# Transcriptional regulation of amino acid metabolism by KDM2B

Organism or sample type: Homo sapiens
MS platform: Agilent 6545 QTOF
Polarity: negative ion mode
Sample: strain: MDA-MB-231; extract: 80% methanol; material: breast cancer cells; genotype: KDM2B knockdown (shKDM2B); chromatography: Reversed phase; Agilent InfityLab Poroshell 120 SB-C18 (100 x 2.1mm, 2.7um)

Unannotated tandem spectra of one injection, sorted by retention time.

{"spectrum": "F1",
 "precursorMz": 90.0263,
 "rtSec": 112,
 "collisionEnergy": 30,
 "mass": [90.0267, 87.0075, 72.9916, 71.0124, 69.9516],
 "h": [100, 20, 9, 33, 17]}

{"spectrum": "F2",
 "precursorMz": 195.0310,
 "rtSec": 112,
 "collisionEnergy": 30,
 "mass": [160.8422, 128.0344, 96.9683],
 "h": [100, 12, 8]}

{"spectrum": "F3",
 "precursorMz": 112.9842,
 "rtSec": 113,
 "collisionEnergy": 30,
 "mass": [112.9848, 68.9942],
 "h": [7, 100]}

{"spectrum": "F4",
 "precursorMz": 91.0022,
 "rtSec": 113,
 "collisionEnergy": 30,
 "mass": [72.9916, 65.0898],
 "h": [100, 68]}

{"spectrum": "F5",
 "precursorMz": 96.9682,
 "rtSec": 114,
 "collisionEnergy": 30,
 "mass": [78.9574],
 "h": [100]}

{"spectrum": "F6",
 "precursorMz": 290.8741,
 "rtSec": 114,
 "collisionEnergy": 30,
 "mass": [201.0596, 200.0570, 170.0461, 162.8381, 160.8403, 159.8600, 157.8620, 129.0379, 128.0345, 127.8695],
 "h": [7, 48, 5, 100, 4, 5, 3, 6, 96, 4]}

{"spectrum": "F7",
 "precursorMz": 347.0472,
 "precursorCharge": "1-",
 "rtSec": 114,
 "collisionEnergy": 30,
 "mass": [279.0592, 218.9316, 217.9302, 202.0634, 200.0572, 196.0208, 148.0433, 128.0344, 103.9190, 96.9683, 78.9573],
 "h": [31, 3, 64, 3, 14, 4, 4, 100, 3, 4, 9]}

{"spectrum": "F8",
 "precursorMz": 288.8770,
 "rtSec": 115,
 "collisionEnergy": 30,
 "mass": [200.0569, 160.8403, 157.8621, 128.0344, 125.8719],
 "h": [26, 100, 10, 43, 6]}

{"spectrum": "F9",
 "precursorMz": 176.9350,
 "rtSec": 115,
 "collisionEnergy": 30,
 "mass": [176.9347, 175.0042, 158.9248, 146.0260, 133.0296, 101.0037, 100.0077, 78.9574, 69.9294],
 "h": [57, 9, 41, 23, 14, 51, 7, 100, 3]}

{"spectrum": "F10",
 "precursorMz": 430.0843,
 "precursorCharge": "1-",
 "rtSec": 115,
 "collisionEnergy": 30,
 "mass": [279.0592, 128.0344],
 "h": [48, 100]}

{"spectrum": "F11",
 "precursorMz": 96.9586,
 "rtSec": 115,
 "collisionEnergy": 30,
 "mass": [96.9583, 78.9574],
 "h": [74, 100]}

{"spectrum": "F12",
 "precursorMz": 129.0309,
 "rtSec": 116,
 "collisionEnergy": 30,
 "mass": [69.9428, 64.0353],
 "h": [100, 15]}

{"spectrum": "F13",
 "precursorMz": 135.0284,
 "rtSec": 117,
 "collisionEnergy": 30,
 "mass": [135.0295, 107.0350, 75.0074],
 "h": [100, 86, 78]}

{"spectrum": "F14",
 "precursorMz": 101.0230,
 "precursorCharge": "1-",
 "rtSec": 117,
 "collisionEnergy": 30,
 "mass": [73.0283, 57.0333],
 "h": [100, 95]}

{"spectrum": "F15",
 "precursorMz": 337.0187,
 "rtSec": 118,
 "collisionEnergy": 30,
 "mass": [279.0594, 186.9970, 185.9943, 129.0379, 128.0343],
 "h": [6, 4, 89, 3, 100]}

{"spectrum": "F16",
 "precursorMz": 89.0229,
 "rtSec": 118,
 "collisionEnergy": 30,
 "mass": [89.0233, 87.0075, 71.0123, 51.9946],
 "h": [100, 2, 4, 1]}

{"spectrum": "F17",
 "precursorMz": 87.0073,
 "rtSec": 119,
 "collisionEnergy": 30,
 "mass": [87.0074, 66.6860, 66.5664, 50.9632],
 "h": [100, 13, 14, 15]}

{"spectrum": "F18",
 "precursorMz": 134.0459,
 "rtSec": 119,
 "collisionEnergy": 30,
 "mass": [134.0465, 107.0350, 92.0242, 75.0074],
 "h": [100, 11, 5, 17]}

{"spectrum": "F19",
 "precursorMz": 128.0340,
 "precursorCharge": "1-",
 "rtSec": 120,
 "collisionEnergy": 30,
 "mass": [128.0345, 118.0824, 110.6445, 70.0188, 59.5785, 56.0960, 55.8881],
 "h": [100, 3, 4, 10, 3, 3, 3]}

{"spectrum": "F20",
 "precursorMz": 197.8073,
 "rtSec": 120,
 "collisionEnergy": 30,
 "mass": [197.8081, 162.8380, 160.8403, 129.0380],
 "h": [100, 73, 24, 4]}

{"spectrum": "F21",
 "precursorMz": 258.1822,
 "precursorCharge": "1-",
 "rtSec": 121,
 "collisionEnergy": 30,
 "mass": [258.1831, 221.8436, 219.8470, 215.1947, 214.1924, 211.9885, 160.0596, 146.9373, 144.1134, 130.0858, 129.0379, 128.0342, 102.9472, 97.0753],
 "h": [100, 6, 2, 4, 42, 8, 4, 5, 1, 17, 2, 12, 2, 2]}

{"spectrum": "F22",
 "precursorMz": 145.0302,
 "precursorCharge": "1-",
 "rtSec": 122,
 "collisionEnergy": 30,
 "mass": [145.0300, 101.0036, 87.0244, 67.0012],
 "h": [100, 19, 28, 9]}

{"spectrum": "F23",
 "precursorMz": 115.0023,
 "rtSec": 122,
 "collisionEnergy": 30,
 "mass": [76.4976, 71.9634, 71.0123, 67.1200, 61.7803, 60.7860],
 "h": [15, 22, 100, 18, 15, 14]}

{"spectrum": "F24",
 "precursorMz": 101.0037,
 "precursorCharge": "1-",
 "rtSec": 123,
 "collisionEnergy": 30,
 "mass": [101.0034, 92.9921, 72.0764, 63.9557, 57.0333],
 "h": [100, 9, 17, 8, 14]}

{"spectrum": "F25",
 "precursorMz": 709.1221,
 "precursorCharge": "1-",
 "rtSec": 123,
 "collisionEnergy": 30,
 "mass": [614.8677, 611.1392, 592.9550, 588.3529, 338.0505, 307.0817, 306.0783, 304.0621, 288.0663, 272.0875, 254.0775, 179.0450, 177.0329, 160.0058, 143.0462, 128.0344, 97.9558, 96.9584],
 "h": [4, 4, 4, 4, 4, 5, 100, 12, 7, 47, 14, 5, 4, 7, 9, 9, 4, 14]}

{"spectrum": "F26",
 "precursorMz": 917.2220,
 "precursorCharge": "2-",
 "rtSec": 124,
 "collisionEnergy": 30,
 "mass": [612.1475, 611.1389, 338.0497, 307.0817, 306.0786, 304.0612, 288.0674, 273.0906, 272.0874, 254.0778, 210.0865, 179.0450, 160.0063, 143.0450, 128.0337],
 "h": [7, 41, 12, 11, 100, 12, 8, 4, 37, 13, 5, 4, 7, 11, 7]}

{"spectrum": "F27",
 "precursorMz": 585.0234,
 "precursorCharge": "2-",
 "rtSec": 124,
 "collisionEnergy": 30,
 "mass": [832.3087, 559.9054, 558.9026, 426.0238, 408.0163, 359.9924, 358.9903, 324.7982, 309.8152, 306.0790, 304.0621, 272.0871, 254.0775, 160.0058, 158.9248, 143.0446, 134.0452, 128.0344],
 "h": [5, 12, 100, 7, 6, 5, 6, 20, 6, 56, 8, 26, 9, 8, 13, 6, 7, 6]}

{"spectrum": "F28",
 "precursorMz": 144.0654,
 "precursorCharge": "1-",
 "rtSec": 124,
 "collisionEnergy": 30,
 "mass": [106.9489, 103.9492, 102.0545, 101.0036, 100.0752, 87.0244, 53.0132],
 "h": [28, 31, 82, 38, 55, 100, 28]}

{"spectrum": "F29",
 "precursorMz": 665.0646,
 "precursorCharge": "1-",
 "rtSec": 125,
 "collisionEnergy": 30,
 "mass": [391.9722, 360.9987, 359.9982, 358.9892, 341.9871, 326.0073, 316.0045, 315.0007, 281.0107, 271.0094, 262.9439, 256.9715, 237.0211, 230.9547, 215.9422, 214.9345, 158.8811, 120.9423],
 "h": [16, 11, 100, 36, 5, 26, 5, 28, 6, 6, 28, 10, 7, 55, 7, 6, 4, 5]}

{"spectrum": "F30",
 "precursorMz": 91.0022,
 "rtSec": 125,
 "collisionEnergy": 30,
 "mass": [72.9916, 63.0239],
 "h": [100, 69]}

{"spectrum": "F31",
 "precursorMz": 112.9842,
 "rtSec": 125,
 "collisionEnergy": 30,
 "mass": [112.9849, 68.9943],
 "h": [5, 100]}

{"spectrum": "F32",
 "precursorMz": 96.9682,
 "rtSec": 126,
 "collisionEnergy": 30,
 "mass": [78.9574],
 "h": [100]}

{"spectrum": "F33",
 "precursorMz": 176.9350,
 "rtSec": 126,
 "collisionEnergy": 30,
 "mass": [176.9346, 175.0041, 158.9247, 146.0258, 133.0296, 101.0037, 100.0076, 78.9574],
 "h": [55, 9, 38, 14, 9, 51, 7, 100]}

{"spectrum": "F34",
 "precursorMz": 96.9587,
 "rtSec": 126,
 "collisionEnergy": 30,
 "mass": [96.9584, 78.9574],
 "h": [59, 100]}

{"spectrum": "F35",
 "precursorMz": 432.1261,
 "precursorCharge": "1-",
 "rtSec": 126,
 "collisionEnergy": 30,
 "mass": [320.8877, 253.1122, 188.0566, 181.1124, 170.0438, 163.8260, 128.0347, 70.9607, 59.0125, 58.9060],
 "h": [6, 5, 100, 5, 17, 5, 22, 4, 9, 5]}

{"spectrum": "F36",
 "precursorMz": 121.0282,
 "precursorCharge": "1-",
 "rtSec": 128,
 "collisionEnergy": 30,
 "mass": [121.0282, 72.0921, 64.0742, 58.9931],
 "h": [100, 4, 4, 5]}

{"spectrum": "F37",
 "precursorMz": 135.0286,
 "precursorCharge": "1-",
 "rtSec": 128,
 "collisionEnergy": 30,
 "mass": [135.0295, 99.0967, 91.8937, 87.0075, 75.0074],
 "h": [100, 40, 47, 50, 94]}

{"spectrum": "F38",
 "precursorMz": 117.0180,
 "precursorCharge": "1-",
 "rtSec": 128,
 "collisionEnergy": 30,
 "mass": [117.0186, 99.0070, 74.0311, 73.0278],
 "h": [27, 11, 5, 100]}

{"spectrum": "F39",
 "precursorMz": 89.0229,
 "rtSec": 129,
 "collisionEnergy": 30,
 "mass": [89.0233, 87.0075, 71.0123, 60.9920],
 "h": [100, 2, 3, 1]}

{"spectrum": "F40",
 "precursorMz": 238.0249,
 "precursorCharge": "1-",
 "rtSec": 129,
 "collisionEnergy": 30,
 "mass": [238.0242, 202.0478, 181.0688, 180.0651, 166.0481, 163.0393, 117.0175],
 "h": [13, 4, 7, 100, 3, 4, 3]}

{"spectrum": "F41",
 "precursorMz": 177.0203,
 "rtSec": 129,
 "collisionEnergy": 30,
 "mass": [175.0039, 158.9248, 146.0258, 133.0294, 117.0186, 101.0036, 100.0076, 78.9575],
 "h": [10, 34, 18, 12, 16, 60, 7, 100]}

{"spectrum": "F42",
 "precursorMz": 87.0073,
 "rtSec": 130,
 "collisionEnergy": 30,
 "mass": [87.0073, 75.5938, 71.1368],
 "h": [100, 14, 22]}

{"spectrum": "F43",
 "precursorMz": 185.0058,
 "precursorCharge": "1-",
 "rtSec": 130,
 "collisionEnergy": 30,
 "mass": [128.0344, 118.0215, 117.0184, 73.0283],
 "h": [3, 3, 100, 12]}

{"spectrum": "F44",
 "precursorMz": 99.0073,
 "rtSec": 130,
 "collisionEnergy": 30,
 "mass": [71.0123, 55.0175],
 "h": [60, 100]}

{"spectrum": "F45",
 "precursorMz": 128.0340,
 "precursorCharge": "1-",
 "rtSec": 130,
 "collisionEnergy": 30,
 "mass": [128.0343, 100.6943, 76.7521, 71.6782, 67.0267, 61.7614, 59.0822],
 "h": [100, 6, 5, 11, 5, 5, 5]}

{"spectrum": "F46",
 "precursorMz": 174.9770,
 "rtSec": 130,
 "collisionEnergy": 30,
 "mass": [157.0133, 146.9594, 146.0258, 145.0285, 130.9427, 118.0215, 117.0186, 101.0037, 100.0078, 75.0074, 73.0278],
 "h": [4, 34, 26, 12, 10, 3, 100, 28, 16, 5, 9]}

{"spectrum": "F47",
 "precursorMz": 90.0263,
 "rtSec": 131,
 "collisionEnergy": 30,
 "mass": [90.0267, 87.0075, 72.9916, 71.0123],
 "h": [100, 19, 35, 25]}

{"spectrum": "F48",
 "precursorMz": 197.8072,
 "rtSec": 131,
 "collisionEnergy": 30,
 "mass": [197.8082, 162.8380, 160.8403, 139.0006],
 "h": [100, 75, 28, 2]}

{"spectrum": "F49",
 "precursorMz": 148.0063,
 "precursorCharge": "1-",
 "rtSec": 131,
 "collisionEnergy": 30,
 "mass": [80.7124, 71.4451, 60.8580, 53.9476],
 "h": [44, 100, 46, 51]}

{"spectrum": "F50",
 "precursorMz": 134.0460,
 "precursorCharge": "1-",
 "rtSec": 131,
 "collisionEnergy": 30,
 "mass": [134.0467, 107.0350, 87.0067, 75.0074, 57.0828],
 "h": [100, 13, 7, 11, 5]}

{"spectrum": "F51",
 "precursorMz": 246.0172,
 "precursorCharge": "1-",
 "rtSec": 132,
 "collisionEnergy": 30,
 "mass": [201.1242, 130.0856, 129.1017, 125.0707, 115.0027, 96.9683, 78.9574],
 "h": [6, 5, 7, 4, 4, 100, 43]}

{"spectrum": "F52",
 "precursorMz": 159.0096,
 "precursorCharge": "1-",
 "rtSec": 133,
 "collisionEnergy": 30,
 "mass": [159.0103, 152.0401, 130.9825, 115.0190, 113.0236, 107.9302, 101.0037, 100.0076, 99.0070, 75.0068, 72.9916, 61.9867],
 "h": [100, 1, 3, 1, 1, 1, 17, 6, 1, 1, 1, 1]}

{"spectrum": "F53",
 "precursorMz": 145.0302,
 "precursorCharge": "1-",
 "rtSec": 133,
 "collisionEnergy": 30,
 "mass": [145.0302, 139.0304, 135.9149, 101.0036, 87.0244, 69.9338, 58.0341],
 "h": [100, 8, 9, 19, 19, 9, 8]}

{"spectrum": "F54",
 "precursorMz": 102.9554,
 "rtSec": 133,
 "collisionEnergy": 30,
 "mass": [90.2638, 74.7181, 52.4092, 52.0024],
 "h": [100, 98, 81, 87]}

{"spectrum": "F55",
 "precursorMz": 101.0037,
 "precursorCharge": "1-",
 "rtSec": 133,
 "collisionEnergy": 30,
 "mass": [101.0035, 78.0666, 73.0277, 72.0747],
 "h": [100, 7, 8, 12]}

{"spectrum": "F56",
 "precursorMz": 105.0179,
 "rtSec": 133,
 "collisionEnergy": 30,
 "mass": [105.0179, 75.0076, 72.9917, 61.8933, 59.0125],
 "h": [100, 14, 57, 3, 15]}

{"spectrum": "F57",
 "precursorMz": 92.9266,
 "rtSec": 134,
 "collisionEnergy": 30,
 "mass": [92.9266, 73.2722, 71.8056, 70.6944, 64.5911, 63.4062],
 "h": [100, 16, 14, 15, 15, 15]}

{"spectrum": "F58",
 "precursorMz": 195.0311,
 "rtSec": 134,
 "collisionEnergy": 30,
 "mass": [160.8403],
 "h": [100]}

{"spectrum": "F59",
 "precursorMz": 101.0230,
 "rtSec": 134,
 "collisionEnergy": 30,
 "mass": [83.0531, 75.9146, 71.6575],
 "h": [42, 42, 100]}

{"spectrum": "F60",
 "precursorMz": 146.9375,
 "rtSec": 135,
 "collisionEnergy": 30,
 "mass": [119.8658, 87.0075, 85.0281, 56.0096],
 "h": [48, 100, 54, 60]}

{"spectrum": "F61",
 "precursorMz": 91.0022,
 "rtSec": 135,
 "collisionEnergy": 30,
 "mass": [88.3618, 72.5190],
 "h": [81, 100]}

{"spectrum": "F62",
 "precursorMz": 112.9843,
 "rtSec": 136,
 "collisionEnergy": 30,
 "mass": [112.9849, 68.9943],
 "h": [6, 100]}

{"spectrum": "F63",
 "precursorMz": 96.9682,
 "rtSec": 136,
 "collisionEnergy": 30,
 "mass": [78.9574],
 "h": [100]}

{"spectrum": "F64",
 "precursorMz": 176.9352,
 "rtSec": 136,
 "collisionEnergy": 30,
 "mass": [176.9346, 175.0040, 158.9248, 146.0258, 141.8674, 133.0309, 131.0149, 101.0036, 100.0078, 78.9574],
 "h": [52, 18, 37, 33, 6, 14, 6, 81, 11, 100]}

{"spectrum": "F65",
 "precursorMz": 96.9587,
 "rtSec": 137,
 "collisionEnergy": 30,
 "mass": [96.9584, 78.9574],
 "h": [59, 100]}

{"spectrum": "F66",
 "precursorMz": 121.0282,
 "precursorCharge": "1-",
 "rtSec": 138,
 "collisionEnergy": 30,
 "mass": [121.0281, 86.0358, 77.0033, 58.9931],
 "h": [100, 3, 2, 4]}

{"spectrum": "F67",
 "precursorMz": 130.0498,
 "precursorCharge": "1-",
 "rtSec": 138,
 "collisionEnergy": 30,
 "mass": [105.6011, 88.0388, 80.5805, 71.5138],
 "h": [6, 100, 7, 20]}

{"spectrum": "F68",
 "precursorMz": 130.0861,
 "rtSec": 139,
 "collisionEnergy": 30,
 "mass": [130.0858, 88.0389, 60.9419],
 "h": [100, 97, 7]}

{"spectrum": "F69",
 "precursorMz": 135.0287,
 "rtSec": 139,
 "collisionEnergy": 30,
 "mass": [135.0295, 98.0681, 75.0074, 72.9485],
 "h": [61, 37, 100, 39]}

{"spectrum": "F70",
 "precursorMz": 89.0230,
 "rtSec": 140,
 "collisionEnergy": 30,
 "mass": [89.0233, 87.0075, 72.9916, 71.0123, 60.9915],
 "h": [100, 2, 1, 2, 1]}

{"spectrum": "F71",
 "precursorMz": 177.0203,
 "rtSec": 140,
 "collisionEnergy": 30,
 "mass": [175.0040, 174.0091, 158.9247, 146.0258, 141.8673, 133.0308, 131.0152, 101.0036, 100.0078, 92.9947, 78.9574],
 "h": [16, 3, 37, 32, 4, 18, 6, 91, 8, 3, 100]}

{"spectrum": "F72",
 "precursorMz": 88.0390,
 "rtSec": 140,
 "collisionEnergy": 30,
 "mass": [88.0390, 72.9473, 71.0123],
 "h": [100, 15, 40]}

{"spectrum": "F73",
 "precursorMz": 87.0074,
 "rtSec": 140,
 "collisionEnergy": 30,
 "mass": [87.0076, 76.5942, 72.3091, 61.8817, 51.8147],
 "h": [100, 15, 14, 15, 14]}

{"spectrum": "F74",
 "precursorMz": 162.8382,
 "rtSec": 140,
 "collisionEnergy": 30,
 "mass": [162.8380, 142.9910, 131.0123, 119.0139, 117.9996, 103.0007, 101.0036, 87.0051, 86.0085, 72.9916, 72.0074, 71.0486, 63.9499, 58.9931],
 "h": [100, 2, 3, 16, 4, 2, 7, 14, 6, 3, 9, 8, 3, 4]}
